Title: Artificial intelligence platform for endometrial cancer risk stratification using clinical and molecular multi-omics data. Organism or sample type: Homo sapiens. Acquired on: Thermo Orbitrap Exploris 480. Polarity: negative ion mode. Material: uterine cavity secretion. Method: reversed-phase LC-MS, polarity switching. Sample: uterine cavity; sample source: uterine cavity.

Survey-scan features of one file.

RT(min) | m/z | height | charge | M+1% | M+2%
9.18 | 533.288 | 3.1e6 | - | - | -
9.18 | 361.236 | 3.1e6 | - | - | -
9.18 | 364.210 | 2.4e6 | - | - | -
9.18 | 511.400 | 2.0e6 | - | - | -
9.18 | 315.253 | 1.5e6 | - | - | -
9.18 | 347.220 | 8.9e5 | - | - | -
9.19 | 98.939 | 4.0e6 | - | - | -
9.19 | 453.358 | 1.6e6 | - | - | -
9.19 | 395.316 | 9.9e5 | - | - | -
9.20 | 825.584 | 1.2e6 | - | - | -
9.20 | 349.205 | 1.2e6 | - | - | -
9.20 | 485.385 | 1.1e6 | - | - | -
9.20 | 212.849 | 7.1e5 | - | - | -
9.20 | 492.345 | 6.8e5 | - | - | -
9.21 | 768.553 | 3.9e6 | - | - | -
9.21 | 355.264 | 3.8e6 | 1 | 28 | -
9.21 | 459.326 | 1.9e6 | - | - | -
9.21 | 892.606 | 1.9e6 | 1 | 56 | -
9.21 | 242.176 | 1.6e6 | - | - | -
9.21 | 285.259 | 1.4e6 | - | - | -
9.21 | 802.559 | 1.1e6 | - | - | -
9.21 | 828.571 | 1.0e6 | - | - | -
9.21 | 622.307 | 7.1e5 | - | - | -
9.21 | 547.436 | 6.7e5 | - | - | -
9.21 | 451.246 | 6.3e5 | - | - | -
9.21 | 205.160 | 5.8e5 | - | - | -
9.21 | 648.167 | 5.1e5 | - | - | -
9.21 | 866.590 | 4.3e5 | - | - | -
9.22 | 840.575 | 1.3e6 | 1 | 55 | -
9.22 | 790.560 | 8.9e5 | - | - | -
9.22 | 794.570 | 5.9e5 | - | - | -
9.22 | 716.522 | 4.8e5 | - | - | -
9.23 | 403.264 | 2.4e6 | - | - | -
9.23 | 647.319 | 2.3e6 | 1 | 37 | -
9.23 | 363.184 | 1.9e6 | - | - | -
9.23 | 766.538 | 1.7e6 | - | - | -
9.23 | 353.306 | 1.6e6 | - | - | -
9.23 | 554.311 | 1.2e6 | - | - | -
9.23 | 459.347 | 1.1e6 | - | - | -
9.23 | 806.496 | 9.6e5 | - | - | -
9.23 | 570.172 | 8.7e5 | - | - | -
9.23 | 467.314 | 8.5e5 | - | - | -
9.23 | 631.162 | 6.5e5 | - | - | -
9.23 | 236.105 | 6.3e5 | - | - | -
9.23 | 999.781 | 5.9e5 | - | - | -
9.23 | 472.351 | 4.4e5 | - | - | -
9.23 | 857.464 | 3.8e5 | - | - | -
9.24 | 846.568 | 2.2e6 | - | - | -
9.24 | 494.361 | 9.1e5 | - | - | -
9.24 | 103.040 | 8.7e5 | - | - | -
9.24 | 481.353 | 6.8e5 | - | - | -
9.24 | 277.181 | 6.3e5 | - | - | -
9.24 | 792.557 | 6.2e5 | - | - | -
9.24 | 397.226 | 5.7e5 | - | - | -
9.24 | 886.543 | 5.0e5 | - | - | -
9.24 | 191.884 | 4.9e5 | - | - | -
9.24 | 1025.797 | 4.7e5 | - | - | -
9.24 | 711.336 | 4.6e5 | - | - | -
9.24 | 204.879 | 4.5e5 | - | - | -
9.25 | 565.447 | 1.3e6 | - | - | -
9.25 | 1088.825 | 1.2e6 | - | - | -
9.25 | 895.580 | 1.1e6 | 1 | 62 | -
9.25 | 387.251 | 9.2e5 | - | - | -
9.25 | 390.225 | 6.7e5 | - | - | -
9.25 | 461.328 | 6.6e5 | - | - | -
9.25 | 100.040 | 5.8e5 | - | - | -
9.25 | 130.929 | 5.4e5 | - | - | -
9.25 | 254.623 | 4.6e5 | - | - | -
9.25 | 277.144 | 4.6e5 | - | - | -
9.25 | 174.861 | 4.4e5 | - | - | -
9.25 | 850.597 | 4.3e5 | - | - | -
9.25 | 233.930 | 3.9e5 | - | - | -
9.26 | 295.228 | 2.8e6 | 1 | 23 | -
9.26 | 496.268 | 2.5e6 | 1 | 38 | -
9.26 | 112.986 | 1.9e6 | - | - | -
9.26 | 101.061 | 1.6e6 | - | - | -
9.26 | 203.941 | 1.1e6 | - | - | -
9.26 | 515.373 | 1.1e6 | - | - | -
9.26 | 451.342 | 8.9e5 | - | - | -
9.26 | 478.293 | 8.5e5 | - | - | -
9.26 | 409.235 | 6.6e5 | - | - | -
9.26 | 225.059 | 6.1e5 | - | - | -
9.26 | 803.561 | 5.6e5 | - | - | -
9.26 | 166.994 | 5.5e5 | - | - | -
9.26 | 177.860 | 5.4e5 | - | - | -
9.26 | 158.967 | 5.3e5 | - | - | -
9.26 | 209.850 | 5.0e5 | - | - | -
9.26 | 568.398 | 4.8e5 | - | - | -
9.26 | 134.047 | 4.2e5 | - | - | -
9.26 | 90.731 | 4.1e5 | - | - | -
9.26 | 321.208 | 4.1e5 | - | - | -
9.27 | 89.024 | 3.9e6 | - | - | -
9.27 | 299.259 | 3.7e6 | 1 | 26 | -
9.27 | 117.929 | 2.8e6 | - | - | -
9.27 | 285.243 | 2.7e6 | - | - | -
9.27 | 509.384 | 1.7e6 | 1 | 40 | -
9.27 | 471.348 | 1.1e6 | - | - | -
9.27 | 564.240 | 1.1e6 | - | - | -
9.27 | 499.364 | 7.1e5 | - | - | -
9.27 | 607.457 | 5.1e5 | - | - | -
